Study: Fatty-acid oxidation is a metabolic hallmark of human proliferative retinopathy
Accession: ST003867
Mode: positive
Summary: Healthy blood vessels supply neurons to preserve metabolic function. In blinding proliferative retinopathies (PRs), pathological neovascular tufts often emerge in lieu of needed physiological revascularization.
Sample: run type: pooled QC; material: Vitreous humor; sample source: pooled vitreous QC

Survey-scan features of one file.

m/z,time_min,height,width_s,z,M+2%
298.274,2.74,3.9e5,8,1,-
352.059,2.74,1.5e5,12,-,-
130.050,2.74,8.8e4,12,-,-
299.149,2.74,1.1e6,12,-,-
107.086,2.74,6.9e5,13,1,-
273.169,2.74,6.5e5,9,1,-
113.023,2.74,3.1e5,9,-,-
316.285,2.74,2.1e5,8,-,-
471.380,2.74,1.8e5,7,1,-
242.126,2.74,1.7e5,9,-,-
344.207,2.74,1.3e5,10,-,-
213.160,2.74,1.1e5,39,-,-
271.045,2.74,9.1e4,6,-,-
95.013,2.75,1.2e6,9,1,-
396.114,2.75,2.0e5,8,-,-
159.029,2.75,1.2e5,7,-,-
401.290,2.75,8.8e4,14,-,-
129.018,2.76,7.4e5,9,-,-
85.076,2.76,6.5e5,4,-,-
123.079,2.76,5.3e5,4,-,-
255.017,2.76,3.7e5,6,-,-
85.028,2.76,2.7e5,11,-,-
419.301,2.76,2.0e5,14,1,-
199.168,2.76,1.8e5,9,-,-
214.085,2.76,1.3e5,9,-,-
383.093,2.76,9.1e4,6,-,-
237.006,2.77,8.4e5,6,1,-
300.152,2.77,1.9e5,10,-,-
437.230,2.77,1.7e5,15,-,-
410.039,2.77,1.3e5,8,-,-
165.076,2.78,1.5e6,12,1,-
366.067,2.78,1.0e6,3,-,-
129.055,2.78,6.9e5,13,1,-
147.065,2.78,4.3e5,13,-,-
111.044,2.78,2.5e5,14,-,-
149.027,2.78,1.6e5,9,-,-
540.084,2.78,1.3e5,3,-,-
83.049,2.78,1.2e5,15,-,-
204.077,2.78,9.0e4,12,-,-
244.155,2.79,1.6e5,14,-,-
314.984,2.79,1.4e5,7,-,-
214.084,2.79,1.1e5,22,-,-
167.020,2.79,9.7e4,25,-,-
141.041,2.81,1.6e6,31,-,-
348.056,2.81,1.3e5,5,-,-
542.099,2.81,2.6e5,2,-,-
189.076,2.81,1.2e5,17,-,-
156.102,2.82,2.1e5,14,-,-
251.185,2.82,1.7e5,15,-,-
207.059,2.82,1.5e5,33,-,-
198.076,2.82,1.2e5,21,-,-
125.071,2.82,1.2e5,12,-,-
308.043,2.82,1.1e5,5,-,-
184.047,2.83,9.8e5,60,-,-
172.072,2.83,1.2e5,10,-,-
234.134,2.83,9.6e4,21,-,-
342.049,2.85,1.1e5,10,-,-
265.056,2.86,3.9e5,10,1,-
247.045,2.86,1.4e5,8,-,-
127.039,2.86,1.1e5,15,-,-
245.096,2.86,1.1e5,15,-,-
414.070,2.86,9.1e4,10,-,-
123.080,2.87,1.9e5,6,-,-
162.066,2.87,1.2e5,13,-,-
91.039,2.88,1.3e5,11,-,-
183.042,2.89,9.7e4,4,-,-
542.099,2.90,2.5e5,4,-,-
193.144,2.90,1.8e5,16,-,-
301.004,2.92,2.6e5,35,-,-
183.042,2.93,1.0e5,2,-,-
153.003,2.94,1.4e5,25,-,-
120.011,2.95,5.1e5,28,-,-
295.048,2.95,4.3e5,34,-,-
197.989,2.95,3.8e5,34,-,-
234.097,2.95,1.6e5,15,-,-
224.030,2.95,1.3e5,26,1,-
200.988,2.96,3.0e5,35,-,-
152.005,2.96,2.4e5,26,-,-
123.080,2.96,1.5e5,3,-,-
192.032,2.97,3.9e5,28,-,-
259.093,2.97,2.5e5,20,-,-
415.317,2.97,2.4e5,13,-,-
183.042,2.97,1.1e5,3,-,-
399.347,2.97,1.0e5,128,-,-
182.962,2.98,1.0e5,99,-,-
196.085,2.98,8.7e4,10,-,-
228.983,2.99,1.2e5,31,-,-
183.042,3.00,9.7e4,7,-,-
468.390,3.00,9.6e4,21,-,-
340.106,3.00,9.5e4,22,-,-
123.080,3.01,1.7e5,2,-,-
85.076,3.01,1.6e5,4,-,-
195.032,3.01,1.0e5,37,-,-
181.053,3.02,5.6e5,16,-,-
372.129,3.02,5.2e5,23,-,-
143.034,3.02,1.3e5,17,-,-
277.118,3.02,2.9e5,17,-,-
197.128,3.02,2.9e5,15,-,-
199.063,3.02,2.3e5,15,-,-
124.043,3.03,8.9e4,15,-,-
377.254,3.04,8.8e4,22,-,-
191.055,3.07,1.5e5,14,-,-
373.132,3.07,9.1e4,23,-,-
127.050,3.08,1.3e6,20,1,-
200.092,3.08,2.2e5,19,-,-
224.026,3.08,8.9e4,24,-,-
366.067,3.08,9.6e5,2,-,-
368.082,3.08,7.6e5,2,-,-
384.077,3.08,3.7e5,3,-,-
173.044,3.08,1.5e5,15,-,-
165.112,3.09,1.0e5,16,-,-
113.032,3.09,1.0e5,9,-,-
123.079,3.10,5.0e5,3,-,-
81.045,3.10,1.9e5,3,-,-
85.076,3.11,5.4e5,2,-,-
110.071,3.11,1.1e5,4,-,-
368.082,3.13,8.6e5,2,-,-
366.067,3.13,7.8e5,2,-,-
123.080,3.13,1.4e5,4,-,-
90.055,3.14,1.2e5,10,-,-
144.048,3.15,1.5e5,12,-,-
215.089,3.15,8.9e4,31,-,-
368.082,3.16,7.2e5,2,-,-
202.107,3.17,5.5e5,11,-,-
184.097,3.18,1.8e5,14,-,-
154.061,3.18,1.0e5,20,-,-
144.102,3.19,1.5e5,22,-,-
172.097,3.19,1.2e5,23,-,-
88.039,3.20,1.3e5,18,-,-
259.189,3.21,6.7e5,13,1,-
114.032,3.21,1.2e5,20,-,-
216.147,3.21,1.2e5,15,-,-
332.134,3.21,9.1e4,21,-,-
211.144,3.22,4.5e5,18,-,-
194.102,3.22,1.2e5,15,-,-
246.080,3.22,1.1e5,20,-,-
245.077,3.25,1.0e6,20,-,-
194.048,3.25,4.1e5,16,-,-
366.067,3.25,3.6e5,3,-,-
391.284,3.25,3.1e5,278,-,-
130.050,3.25,2.9e5,15,-,-
133.050,3.25,2.8e5,20,-,-
123.080,3.26,1.5e5,10,-,-
128.071,3.26,1.2e5,37,-,-
113.037,3.26,9.8e4,5,-,-
166.053,3.27,1.2e5,18,-,-
401.254,3.27,1.0e5,30,-,-
318.136,3.29,1.4e5,16,-,-
128.131,3.29,9.1e4,16,-,-
114.055,3.31,1.2e5,18,-,-
299.269,3.31,1.1e5,20,-,-
99.512,3.32,1.4e5,35,-,-
152.065,3.34,2.0e5,115,-,-
150.068,3.35,7.0e5,116,-,-
182.069,3.35,9.3e4,13,-,-
130.086,3.36,3.9e5,14,1,-
174.137,3.36,1.8e5,17,-,-
365.269,3.36,1.1e5,17,-,-
166.086,3.36,1.0e5,19,-,-
142.025,3.36,2.7e5,73,-,-
123.080,3.36,1.2e5,3,-,-
359.254,3.37,1.4e5,17,1,-
383.279,3.37,9.3e4,23,-,-
139.988,3.38,2.8e5,52,-,-
401.290,3.40,9.8e4,19,-,-
275.057,3.43,4.0e5,19,1,-
132.102,3.43,1.4e5,28,-,-
167.056,3.43,7.2e5,16,1,-
399.022,3.43,1.3e5,27,-,-
292.083,3.43,1.1e5,19,-,-
214.085,3.43,1.1e5,15,-,-
182.081,3.44,9.1e4,20,-,-
140.996,3.45,1.5e5,49,-,-
366.067,3.46,2.1e5,3,-,-
111.020,3.48,4.7e5,49,-,-
272.060,3.48,2.0e5,17,-,-
249.078,3.48,1.8e5,13,-,-
159.046,3.48,1.6e5,13,-,-
308.078,3.48,1.2e5,21,-,-
192.102,3.48,1.0e5,16,-,-
203.036,3.49,1.2e5,20,-,-
321.045,3.49,9.2e4,17,-,-
141.983,3.49,1.0e5,50,-,-
142.086,3.49,1.0e5,10,-,-
82.053,3.50,4.8e5,3,-,-
123.079,3.50,4.6e5,4,-,-
85.076,3.50,4.3e5,3,-,-
186.981,3.50,2.1e5,50,-,-
238.107,3.52,2.4e5,15,-,-
370.078,3.52,1.8e5,15,-,-
146.081,3.53,3.6e5,16,-,-
144.066,3.53,2.9e5,14,-,-
112.018,3.53,2.1e5,43,-,-
214.084,3.54,1.1e5,7,-,-
231.067,3.55,2.2e5,15,-,-
237.023,3.55,1.2e5,15,-,-
123.080,3.55,1.1e5,7,-,-
265.108,3.56,4.1e5,15,-,-
208.064,3.56,3.3e5,13,1,-
366.067,3.56,2.9e5,3,-,-
